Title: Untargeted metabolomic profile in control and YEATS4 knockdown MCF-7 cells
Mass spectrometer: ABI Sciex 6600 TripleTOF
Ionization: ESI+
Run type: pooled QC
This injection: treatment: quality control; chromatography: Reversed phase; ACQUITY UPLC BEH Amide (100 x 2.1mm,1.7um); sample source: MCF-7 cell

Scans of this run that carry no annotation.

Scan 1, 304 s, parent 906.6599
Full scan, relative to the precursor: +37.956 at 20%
```
701.247, 100.0
648.673, 43.8
176.879, 42.7
666.704, 29.2
693.294, 28.6
764.688, 20.5
568.729, 19.4
739.197, 19.0
704.652, 16.5
710.701, 16.5
731.263, 16.4
746.658, 16.4
606.684, 13.2
650.690, 13.2
550.702, 9.9
610.745, 9.9
612.862, 9.9
664.728, 9.9
748.637, 9.9
751.231, 9.9
769.211, 9.9
799.246, 9.9
178.882, 6.6
468.740, 6.6
512.766, 6.6
524.924, 6.6
552.689, 6.6
566.740, 6.6
```

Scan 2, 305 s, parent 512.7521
```
176.879, 100.0
370.759, 73.7
234.924, 72.7
314.799, 64.7
136.942, 63.9
316.802, 34.3
218.955, 27.4
178.886, 20.6
218.276, 13.7
316.934, 13.7
433.073, 13.7
117.088, 6.9
135.128, 6.9
140.868, 6.9
180.882, 6.9
199.991, 6.9
231.771, 6.9
233.999, 6.9
239.804, 6.9
266.115, 6.9
297.157, 6.9
364.762, 6.9
377.227, 6.9
388.814, 6.9
414.770, 6.9
420.272, 6.9
440.899, 6.9
443.453, 6.9
```

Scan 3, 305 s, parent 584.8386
```
290.892, 100.0
176.881, 87.3
192.912, 78.3
136.941, 38.1
178.873, 38.1
191.990, 38.1
234.926, 38.1
94.935, 25.4
314.796, 25.4
332.910, 25.4
510.665, 25.4
47.923, 12.7
113.918, 12.7
138.920, 12.7
168.969, 12.7
220.276, 12.7
224.829, 12.7
283.336, 12.7
289.975, 12.7
292.058, 12.7
316.799, 12.7
344.821, 12.7
354.435, 12.7
358.966, 12.7
370.775, 12.7
388.958, 12.7
414.755, 12.7
416.715, 12.7
```

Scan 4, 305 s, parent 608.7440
```
314.801, 100.0
176.881, 84.1
412.780, 83.6
454.725, 18.2
178.879, 13.6
290.894, 13.6
94.932, 9.1
136.946, 9.1
192.918, 9.1
352.889, 9.1
40.947, 4.6
168.026, 4.6
233.792, 4.6
245.818, 4.6
273.214, 4.6
330.834, 4.6
342.075, 4.6
355.044, 4.6
388.731, 4.6
388.839, 4.6
406.094, 4.6
452.698, 4.6
510.697, 4.6
552.673, 4.6
```

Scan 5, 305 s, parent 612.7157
```
176.884, 100.0
452.716, 55.0
372.761, 25.3
234.928, 21.6
236.923, 13.5
316.792, 13.5
318.899, 13.5
370.775, 13.5
414.787, 13.5
136.944, 10.1
178.884, 10.1
314.809, 10.1
356.871, 10.1
416.882, 10.1
274.919, 6.8
290.894, 6.8
332.918, 6.8
334.911, 6.8
372.910, 6.8
412.789, 6.8
426.799, 6.8
```

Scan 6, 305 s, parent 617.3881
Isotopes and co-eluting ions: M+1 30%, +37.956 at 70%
```
617.390, 100.0
176.882, 1.9
399.245, 1.9
470.326, 1.9
498.317, 1.9
555.375, 1.9
225.981, 1.4
358.221, 1.4
86.098, 1.0
178.880, 1.0
234.922, 1.0
253.165, 1.0
323.951, 1.0
452.707, 1.0
516.340, 1.0
573.347, 1.0
599.385, 1.0
615.502, 1.0
```

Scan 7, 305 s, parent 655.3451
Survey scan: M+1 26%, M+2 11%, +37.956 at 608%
```
655.344, 100.0
617.386, 27.5
176.881, 8.7
611.311, 6.0
94.933, 2.2
178.882, 2.2
536.277, 2.2
637.337, 2.2
648.601, 2.2
180.880, 1.5
459.165, 1.5
492.299, 1.5
555.365, 1.5
581.285, 1.5
638.331, 1.5
```

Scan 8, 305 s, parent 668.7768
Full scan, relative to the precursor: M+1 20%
```
176.881, 100.0
412.774, 53.8
330.824, 43.4
178.877, 35.2
655.340, 34.2
372.848, 27.8
314.791, 18.6
374.837, 17.3
510.767, 16.4
428.799, 14.7
472.801, 7.2
274.865, 5.4
```

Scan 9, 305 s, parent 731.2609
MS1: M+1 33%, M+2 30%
```
701.247, 100.0
176.877, 26.5
657.216, 23.7
178.879, 14.6
412.783, 12.4
414.772, 8.8
468.755, 8.8
510.760, 8.8
374.831, 7.0
512.741, 7.0
314.794, 5.3
330.834, 5.3
430.801, 5.3
472.814, 5.3
511.774, 5.3
713.259, 5.3
```

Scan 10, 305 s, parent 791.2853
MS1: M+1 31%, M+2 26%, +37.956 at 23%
```
701.243, 100.0
693.298, 65.4
713.247, 5.8
176.879, 5.2
731.255, 4.7
649.267, 4.4
```

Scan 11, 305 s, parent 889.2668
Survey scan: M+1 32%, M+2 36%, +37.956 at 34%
```
701.250, 100.0
693.309, 40.0
731.259, 32.5
739.197, 31.6
769.211, 14.3
799.226, 9.9
713.236, 7.3
829.241, 7.1
```

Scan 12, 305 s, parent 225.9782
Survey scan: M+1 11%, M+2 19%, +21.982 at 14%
```
211.809, 100.0
47.935, 50.0
83.003, 50.0
107.057, 50.0
119.004, 50.0
120.063, 50.0
180.168, 50.0
223.121, 50.0
223.754, 50.0
223.947, 50.0
224.153, 50.0
40.920, 42.8
85.107, 42.8
85.902, 42.8
99.035, 42.8
100.900, 42.8
102.015, 42.8
102.967, 42.8
173.917, 42.8
174.121, 42.8
174.990, 42.8
177.197, 42.8
180.799, 42.8
181.232, 42.8
181.980, 42.8
190.778, 42.8
193.216, 42.8
197.100, 42.8
```

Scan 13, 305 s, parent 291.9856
```
94.930, 100.0
176.884, 42.4
194.004, 36.6
40.962, 30.2
95.937, 6.1
191.982, 6.1
188.823, 5.2
189.173, 5.2
189.976, 5.2
193.064, 5.2
194.208, 5.2
197.200, 5.2
199.042, 5.2
205.911, 5.2
206.783, 5.2
208.163, 5.2
214.845, 5.2
215.868, 5.2
218.168, 5.2
220.770, 5.2
221.807, 5.2
222.865, 5.2
223.237, 5.2
230.230, 5.2
232.008, 5.2
234.293, 5.2
237.993, 5.2
238.796, 5.2
```

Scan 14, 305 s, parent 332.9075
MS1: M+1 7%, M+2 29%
```
136.944, 100.0
```

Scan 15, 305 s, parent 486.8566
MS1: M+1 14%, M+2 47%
```
94.932, 100.0
176.882, 54.2
136.944, 23.1
192.912, 16.2
138.948, 5.7
191.990, 5.7
224.825, 5.7
291.065, 5.7
```

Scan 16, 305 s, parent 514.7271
```
176.879, 100.0
178.875, 25.3
316.799, 20.5
314.804, 14.9
372.766, 14.9
136.942, 9.0
94.933, 6.0
220.916, 6.0
234.924, 6.0
318.788, 6.0
318.906, 6.0
370.769, 6.0
416.735, 6.0
452.734, 6.0
```

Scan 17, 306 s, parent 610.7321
```
370.764, 100.0
414.790, 52.6
176.884, 44.3
316.797, 36.0
314.794, 34.5
136.941, 26.4
234.928, 26.4
355.084, 15.9
178.886, 10.6
356.094, 10.6
388.737, 10.6
468.752, 10.6
60.062, 5.3
137.903, 5.3
221.090, 5.3
305.783, 5.3
316.942, 5.3
332.810, 5.3
332.921, 5.3
372.105, 5.3
412.800, 5.3
440.699, 5.3
454.698, 5.3
456.720, 5.3
488.971, 5.3
506.943, 5.3
512.722, 5.3
526.442, 5.3
```

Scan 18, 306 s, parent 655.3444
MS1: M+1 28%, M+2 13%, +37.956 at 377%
```
655.348, 100.0
611.315, 5.3
176.877, 5.3
637.330, 2.6
178.879, 2.1
536.283, 1.6
653.334, 1.6
413.194, 1.0
456.711, 1.0
613.311, 1.0
638.295, 1.0
648.601, 1.0
55.928, 0.5
74.931, 0.5
85.913, 0.5
94.930, 0.5
96.903, 0.5
181.130, 0.5
225.743, 0.5
232.747, 0.5
251.137, 0.5
314.796, 0.5
342.765, 0.5
363.169, 0.5
372.764, 0.5
396.786, 0.5
490.308, 0.5
554.299, 0.5
```

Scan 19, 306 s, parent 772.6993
```
550.696, 100.0
470.744, 57.7
568.729, 57.7
552.689, 49.9
452.725, 43.9
606.664, 36.2
508.679, 31.2
372.764, 25.9
176.875, 20.6
468.758, 19.5
570.732, 15.6
648.684, 15.6
454.728, 11.7
512.776, 11.7
514.751, 11.7
566.723, 11.7
650.672, 11.7
178.886, 7.8
412.789, 7.8
414.787, 7.8
472.731, 7.8
516.761, 7.8
591.638, 7.8
```

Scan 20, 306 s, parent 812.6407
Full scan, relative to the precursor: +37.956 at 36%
```
608.663, 100.0
590.637, 98.6
176.881, 45.0
688.614, 37.9
510.681, 25.6
646.616, 25.6
706.653, 25.6
178.880, 19.2
512.789, 19.2
552.712, 19.2
652.659, 19.2
414.770, 12.8
452.719, 12.8
454.731, 12.8
470.753, 12.8
494.787, 12.8
508.691, 12.8
550.709, 12.8
554.707, 12.8
556.794, 12.8
564.724, 12.8
568.729, 12.8
582.621, 12.8
592.654, 12.8
592.760, 12.8
606.688, 12.8
626.706, 12.8
628.604, 12.8
```

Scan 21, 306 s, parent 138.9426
```
40.964, 100.0
94.932, 34.7
56.968, 4.5
```

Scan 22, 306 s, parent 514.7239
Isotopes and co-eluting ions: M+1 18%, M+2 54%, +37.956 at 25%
```
176.883, 100.0
178.879, 16.3
314.797, 16.3
452.720, 16.3
316.800, 13.0
94.932, 9.8
372.772, 9.8
416.756, 9.8
147.005, 6.5
318.904, 6.5
414.756, 6.5
```

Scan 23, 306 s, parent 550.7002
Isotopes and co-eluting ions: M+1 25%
```
176.885, 100.0
452.711, 36.1
314.797, 18.9
178.885, 12.6
354.804, 12.6
136.951, 6.3
150.973, 6.3
172.001, 6.3
178.124, 6.3
182.810, 6.3
220.913, 6.3
296.098, 6.3
328.016, 6.3
341.079, 6.3
354.949, 6.3
366.789, 6.3
370.765, 6.3
426.783, 6.3
447.036, 6.3
448.457, 6.3
537.694, 6.3
539.123, 6.3
364.776, 5.4
365.367, 5.4
369.121, 5.4
369.448, 5.4
371.907, 5.4
372.859, 5.4
```

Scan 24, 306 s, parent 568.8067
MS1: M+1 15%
```
176.885, 100.0
370.770, 20.5
452.714, 20.5
233.183, 10.3
258.726, 10.3
274.002, 10.3
305.732, 10.3
314.799, 10.3
315.847, 10.3
368.970, 10.3
372.756, 10.3
386.803, 10.3
400.785, 10.3
414.756, 10.3
470.702, 10.3
501.010, 10.3
346.797, 8.8
347.059, 8.8
349.188, 8.8
351.911, 8.8
358.262, 8.8
359.651, 8.8
360.732, 8.8
361.244, 8.8
363.218, 8.8
387.798, 8.8
395.270, 8.8
395.925, 8.8
```

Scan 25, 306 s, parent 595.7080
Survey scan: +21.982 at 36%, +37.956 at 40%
```
176.879, 100.0
390.849, 50.0
83.877, 25.0
94.935, 25.0
111.850, 25.0
178.885, 25.0
253.920, 25.0
268.047, 25.0
296.768, 25.0
314.792, 25.0
336.874, 25.0
354.788, 25.0
372.751, 25.0
391.875, 25.0
407.172, 25.0
413.363, 25.0
413.855, 25.0
431.917, 25.0
434.851, 25.0
452.720, 25.0
549.803, 25.0
551.845, 25.0
363.449, 21.4
364.309, 21.4
364.940, 21.4
367.964, 21.4
433.050, 21.4
433.753, 21.4
```

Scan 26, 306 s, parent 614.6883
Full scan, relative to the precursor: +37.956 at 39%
```
452.711, 100.0
176.885, 74.8
454.714, 60.9
508.686, 50.0
178.873, 30.0
314.849, 20.0
316.790, 20.0
318.902, 20.0
320.900, 20.0
370.767, 20.0
372.772, 20.0
374.775, 20.0
417.859, 20.0
418.882, 20.0
40.925, 10.0
49.967, 10.0
103.019, 10.0
138.923, 10.0
222.906, 10.0
276.892, 10.0
358.847, 10.0
360.091, 10.0
396.814, 10.0
412.821, 10.0
416.745, 10.0
418.767, 10.0
428.794, 10.0
446.694, 10.0
```

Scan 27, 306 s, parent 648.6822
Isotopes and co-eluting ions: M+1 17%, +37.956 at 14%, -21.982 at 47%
```
176.881, 100.0
452.723, 60.0
592.658, 60.0
178.879, 40.0
331.331, 40.0
83.012, 20.0
90.005, 20.0
112.888, 20.0
189.094, 20.0
238.052, 20.0
294.948, 20.0
300.752, 20.0
341.110, 20.0
341.946, 20.0
358.831, 20.0
370.762, 20.0
381.805, 20.0
412.781, 20.0
414.052, 20.0
427.317, 20.0
428.826, 20.0
444.677, 20.0
452.959, 20.0
454.726, 20.0
456.285, 20.0
456.961, 20.0
551.884, 20.0
590.638, 20.0
```

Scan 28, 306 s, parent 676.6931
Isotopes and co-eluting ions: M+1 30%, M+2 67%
```
508.689, 100.0
454.711, 81.3
452.723, 58.6
176.877, 30.7
510.675, 19.4
552.700, 15.8
470.751, 9.5
472.750, 9.5
550.703, 9.5
178.881, 6.4
372.781, 6.4
374.767, 6.4
```

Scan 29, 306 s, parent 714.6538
```
590.624, 100.0
176.881, 78.7
510.685, 38.1
358.836, 19.0
396.803, 19.0
412.789, 19.0
414.799, 19.0
452.771, 19.0
454.723, 19.0
508.699, 19.0
528.776, 19.0
530.633, 19.0
550.769, 19.0
554.651, 19.0
53.902, 9.5
77.956, 9.5
134.926, 9.5
135.826, 9.5
178.888, 9.5
195.214, 9.5
241.237, 9.5
291.175, 9.5
354.746, 9.5
374.840, 9.5
379.346, 9.5
382.080, 9.5
395.041, 9.5
398.790, 9.5
```

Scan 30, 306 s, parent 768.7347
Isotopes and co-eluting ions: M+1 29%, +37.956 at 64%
```
510.755, 100.0
412.786, 88.2
566.744, 88.2
176.883, 52.9
430.781, 52.9
528.780, 52.9
530.675, 52.9
468.753, 35.3
561.211, 35.3
570.773, 35.3
590.648, 35.3
626.728, 35.3
178.885, 17.7
185.939, 17.7
270.170, 17.7
293.200, 17.7
363.216, 17.7
368.678, 17.7
370.765, 17.7
374.862, 17.7
394.720, 17.7
398.249, 17.7
411.183, 17.7
454.525, 17.7
469.416, 17.7
472.790, 17.7
474.809, 17.7
511.714, 17.7
```

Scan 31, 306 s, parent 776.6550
```
590.628, 100.0
608.660, 28.3
510.701, 22.0
592.634, 18.9
176.879, 18.8
552.693, 10.2
591.629, 10.2
610.655, 10.2
178.881, 6.8
270.871, 6.8
454.711, 6.8
508.692, 6.8
512.694, 6.8
554.707, 6.8
599.631, 6.8
601.621, 6.8
652.682, 6.8
770.768, 6.8
```

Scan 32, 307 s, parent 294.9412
```
136.944, 100.0
178.883, 100.0
176.886, 66.7
49.901, 33.3
96.940, 33.3
107.044, 33.3
116.141, 33.3
122.048, 33.3
127.989, 33.3
135.123, 33.3
175.970, 33.3
183.839, 33.3
194.881, 33.3
236.102, 33.3
239.252, 33.3
269.298, 33.3
281.839, 33.3
171.929, 28.6
172.152, 28.6
172.905, 28.6
173.205, 28.6
174.007, 28.6
175.089, 28.6
176.175, 28.6
180.786, 28.6
181.028, 28.6
181.149, 28.6
184.093, 28.6
```

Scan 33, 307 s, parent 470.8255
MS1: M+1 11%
```
176.885, 100.0
347.210, 17.3
157.160, 8.6
178.886, 8.6
204.251, 8.6
225.080, 8.6
228.996, 8.6
233.110, 8.6
268.279, 8.6
293.879, 8.6
300.208, 8.6
316.810, 8.6
322.789, 8.6
334.179, 8.6
340.028, 8.6
348.319, 8.6
358.951, 8.6
359.833, 8.6
377.274, 8.6
390.796, 8.6
400.088, 8.6
402.661, 8.6
404.177, 8.6
414.756, 8.6
433.846, 8.6
296.146, 7.4
297.051, 7.4
298.096, 7.4
```

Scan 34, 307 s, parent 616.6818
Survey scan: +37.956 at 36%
```
396.803, 100.0
454.729, 100.0
176.879, 60.0
456.724, 60.0
510.694, 60.0
300.825, 40.0
314.854, 40.0
420.869, 40.0
452.732, 40.0
44.904, 20.0
47.047, 20.0
47.997, 20.0
94.932, 20.0
140.918, 20.0
169.008, 20.0
178.875, 20.0
183.008, 20.0
292.003, 20.0
292.859, 20.0
298.827, 20.0
305.287, 20.0
325.323, 20.0
354.785, 20.0
358.842, 20.0
360.841, 20.0
372.770, 20.0
374.846, 20.0
381.108, 20.0
```

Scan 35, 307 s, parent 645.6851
```
176.883, 100.0
617.377, 53.4
205.780, 35.6
449.967, 35.6
128.020, 17.8
132.074, 17.8
142.043, 17.8
165.976, 17.8
177.880, 17.8
178.877, 17.8
256.882, 17.8
307.095, 17.8
320.903, 17.8
347.158, 17.8
350.110, 17.8
366.994, 17.8
373.766, 17.8
414.793, 17.8
428.782, 17.8
428.977, 17.8
453.235, 17.8
454.717, 17.8
459.789, 17.8
470.714, 17.8
537.163, 17.8
622.699, 17.8
630.265, 17.8
457.959, 15.3
```

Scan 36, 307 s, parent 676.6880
```
508.683, 100.0
454.711, 45.4
452.717, 37.0
176.883, 26.0
552.680, 16.8
178.877, 12.6
510.685, 12.6
94.933, 8.4
316.800, 8.4
372.745, 8.4
374.778, 8.4
472.735, 8.4
67.047, 4.2
106.013, 4.2
169.083, 4.2
175.784, 4.2
223.943, 4.2
257.225, 4.2
290.868, 4.2
338.700, 4.2
352.330, 4.2
370.773, 4.2
376.728, 4.2
389.719, 4.2
436.367, 4.2
452.281, 4.2
456.054, 4.2
456.694, 4.2
```

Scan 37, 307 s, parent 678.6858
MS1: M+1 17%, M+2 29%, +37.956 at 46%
```
510.685, 100.0
454.717, 37.2
176.881, 33.5
508.705, 20.1
178.885, 13.4
378.719, 13.4
438.772, 13.4
456.718, 13.4
512.688, 13.4
554.694, 13.4
96.915, 6.7
114.934, 6.7
138.920, 6.7
196.225, 6.7
208.210, 6.7
210.896, 6.7
220.977, 6.7
284.974, 6.7
316.805, 6.7
326.295, 6.7
360.806, 6.7
372.748, 6.7
374.764, 6.7
377.656, 6.7
399.900, 6.7
444.908, 6.7
446.246, 6.7
453.654, 6.7
```

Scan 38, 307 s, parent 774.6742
```
606.658, 100.0
552.697, 86.0
508.686, 80.7
590.648, 51.7
510.691, 24.5
550.706, 24.5
554.701, 18.4
608.667, 18.4
650.666, 18.4
176.881, 12.3
452.717, 12.3
454.711, 12.3
456.694, 12.3
568.706, 12.3
570.729, 12.3
155.885, 6.1
178.881, 6.1
190.036, 6.1
254.946, 6.1
308.819, 6.1
326.257, 6.1
339.689, 6.1
346.276, 6.1
368.120, 6.1
372.756, 6.1
374.764, 6.1
393.905, 6.1
470.763, 6.1
```

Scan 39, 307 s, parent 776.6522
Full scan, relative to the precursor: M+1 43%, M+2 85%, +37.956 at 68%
```
590.635, 100.0
608.657, 47.3
510.691, 25.4
176.883, 20.3
592.651, 20.3
606.661, 20.3
508.695, 15.3
591.622, 15.3
178.873, 10.2
411.500, 10.2
454.714, 10.2
552.703, 10.2
554.701, 10.2
572.705, 10.2
582.096, 10.2
610.676, 10.2
758.786, 10.2
194.134, 5.1
194.853, 5.1
212.182, 5.1
222.809, 5.1
243.234, 5.1
245.924, 5.1
261.977, 5.1
266.721, 5.1
288.216, 5.1
388.416, 5.1
402.989, 5.1
```

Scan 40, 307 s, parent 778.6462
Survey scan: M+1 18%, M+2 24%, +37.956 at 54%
```
592.631, 100.0
512.691, 26.2
590.652, 20.9
610.676, 20.9
178.885, 15.7
594.637, 15.7
61.973, 10.5
176.886, 10.5
476.746, 10.5
608.664, 10.5
147.909, 5.2
174.957, 5.2
182.882, 5.2
188.931, 5.2
210.101, 5.2
248.877, 5.2
257.915, 5.2
262.824, 5.2
322.710, 5.2
339.746, 5.2
345.401, 5.2
347.354, 5.2
363.754, 5.2
370.142, 5.2
387.134, 5.2
387.652, 5.2
423.945, 5.2
456.733, 5.2
```

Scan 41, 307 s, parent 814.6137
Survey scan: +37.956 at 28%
```
592.624, 100.0
646.603, 98.4
690.604, 53.9
176.883, 40.4
610.673, 40.4
188.947, 26.9
512.678, 26.9
550.766, 26.9
552.700, 26.9
584.615, 26.9
590.641, 26.9
608.678, 26.9
648.599, 26.9
708.632, 26.9
178.885, 13.5
181.179, 13.5
184.001, 13.5
192.900, 13.5
201.138, 13.5
205.129, 13.5
267.948, 13.5
284.113, 13.5
350.718, 13.5
405.925, 13.5
435.156, 13.5
452.337, 13.5
452.789, 13.5
510.678, 13.5
```

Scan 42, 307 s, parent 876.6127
```
646.600, 100.0
648.592, 52.6
690.630, 47.2
176.875, 28.5
592.627, 21.4
668.633, 21.4
692.596, 21.4
590.614, 14.3
610.655, 14.3
654.615, 14.3
659.561, 14.3
660.583, 14.3
708.617, 14.3
155.820, 7.1
178.881, 7.1
195.796, 7.1
214.989, 7.1
286.347, 7.1
390.160, 7.1
392.186, 7.1
415.354, 7.1
433.068, 7.1
449.195, 7.1
606.575, 7.1
608.678, 7.1
612.647, 7.1
619.631, 7.1
628.577, 7.1
```

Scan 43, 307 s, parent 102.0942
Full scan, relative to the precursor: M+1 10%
```
58.070, 100.0
59.076, 23.9
41.042, 12.0
42.039, 12.0
43.058, 12.0
74.007, 6.0
87.064, 6.0
98.109, 6.0
46.014, 5.1
51.958, 5.1
52.895, 5.1
54.010, 5.1
60.959, 5.1
65.978, 5.1
67.931, 5.1
70.067, 5.1
70.966, 5.1
72.050, 5.1
76.900, 5.1
81.885, 5.1
84.081, 5.1
85.081, 5.1
85.975, 5.1
91.118, 5.1
91.950, 5.1
92.951, 5.1
94.107, 5.1
95.856, 5.1
```

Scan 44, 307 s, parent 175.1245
```
70.067, 100.0
74.008, 44.8
58.070, 22.4
60.056, 22.4
72.084, 22.4
101.019, 22.4
41.010, 11.2
56.055, 11.2
84.080, 11.2
98.064, 11.2
98.918, 11.2
105.034, 11.2
130.108, 11.2
175.125, 11.2
42.036, 9.6
56.927, 9.6
59.076, 9.6
65.930, 9.6
68.050, 9.6
116.070, 9.6
116.997, 9.6
117.105, 9.6
118.002, 9.6
120.105, 9.6
120.978, 9.6
122.128, 9.6
123.021, 9.6
128.064, 9.6
```

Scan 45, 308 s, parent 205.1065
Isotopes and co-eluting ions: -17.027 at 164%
```
100.025, 100.0
60.083, 23.6
85.032, 15.5
67.044, 9.3
71.051, 9.3
146.029, 9.3
73.011, 6.2
74.007, 6.2
86.035, 6.2
132.084, 6.2
```

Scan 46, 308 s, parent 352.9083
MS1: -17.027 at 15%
```
40.964, 100.0
59.051, 100.0
73.945, 100.0
100.022, 100.0
109.056, 100.0
189.804, 100.0
209.136, 100.0
225.222, 100.0
225.967, 100.0
231.018, 100.0
234.854, 100.0
260.950, 100.0
272.170, 100.0
281.233, 100.0
41.903, 85.7
51.001, 85.7
236.107, 85.7
237.224, 85.7
239.833, 85.7
240.090, 85.7
241.110, 85.7
241.246, 85.7
242.824, 85.7
243.070, 85.7
261.989, 85.7
263.043, 85.7
265.066, 85.7
266.040, 85.7
```

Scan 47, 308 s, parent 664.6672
```
176.879, 100.0
365.174, 100.0
605.050, 100.0
44.002, 50.0
127.134, 50.0
145.128, 50.0
145.898, 50.0
157.816, 50.0
178.877, 50.0
211.946, 50.0
216.027, 50.0
219.938, 50.0
248.777, 50.0
263.175, 50.0
283.758, 50.0
293.988, 50.0
312.892, 50.0
322.110, 50.0
322.935, 50.0
346.794, 50.0
354.164, 50.0
364.433, 50.0
370.778, 50.0
383.843, 50.0
428.047, 50.0
429.047, 50.0
440.738, 50.0
492.094, 50.0
```

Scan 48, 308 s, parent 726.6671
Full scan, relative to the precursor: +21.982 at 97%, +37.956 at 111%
```
176.881, 100.0
145.818, 25.0
178.871, 25.0
212.112, 25.0
231.970, 25.0
306.745, 25.0
364.390, 25.0
368.374, 25.0
390.943, 25.0
396.994, 25.0
400.704, 25.0
432.869, 25.0
471.779, 25.0
496.713, 25.0
498.710, 25.0
589.259, 25.0
619.019, 25.0
664.660, 25.0
692.589, 25.0
710.347, 25.0
521.800, 21.4
522.921, 21.4
523.349, 21.4
525.466, 21.4
526.430, 21.4
526.630, 21.4
527.885, 21.4
528.544, 21.4
```

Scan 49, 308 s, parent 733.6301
```
152.928, 100.0
176.886, 100.0
718.246, 100.0
88.926, 50.0
178.879, 50.0
187.980, 50.0
267.183, 50.0
285.043, 50.0
314.984, 50.0
364.838, 50.0
370.770, 50.0
376.224, 50.0
394.860, 50.0
412.784, 50.0
414.733, 50.0
430.807, 50.0
431.800, 50.0
437.034, 50.0
456.655, 50.0
468.768, 50.0
469.730, 50.0
470.687, 50.0
475.786, 50.0
493.776, 50.0
511.775, 50.0
513.710, 50.0
516.676, 50.0
566.734, 50.0
```

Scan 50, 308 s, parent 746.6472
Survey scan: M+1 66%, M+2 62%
```
176.883, 100.0
370.197, 100.0
431.105, 100.0
733.421, 100.0
64.086, 50.0
154.031, 50.0
178.875, 50.0
184.142, 50.0
236.279, 50.0
307.289, 50.0
320.304, 50.0
347.229, 50.0
388.416, 50.0
414.788, 50.0
488.724, 50.0
498.751, 50.0
516.689, 50.0
518.227, 50.0
518.665, 50.0
533.720, 50.0
534.035, 50.0
548.835, 50.0
550.700, 50.0
550.947, 50.0
554.502, 50.0
559.687, 50.0
591.633, 50.0
592.628, 50.0
```

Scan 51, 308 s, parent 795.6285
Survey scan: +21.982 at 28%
```
458.071, 100.0
52.034, 50.0
145.828, 50.0
176.890, 50.0
178.877, 50.0
186.018, 50.0
196.251, 50.0
288.699, 50.0
308.883, 50.0
324.748, 50.0
330.939, 50.0
347.033, 50.0
358.876, 50.0
414.370, 50.0
454.699, 50.0
513.719, 50.0
514.538, 50.0
532.328, 50.0
550.782, 50.0
552.707, 50.0
590.655, 50.0
591.609, 50.0
592.624, 50.0
609.757, 50.0
622.983, 50.0
637.374, 50.0
663.693, 50.0
683.667, 50.0
```
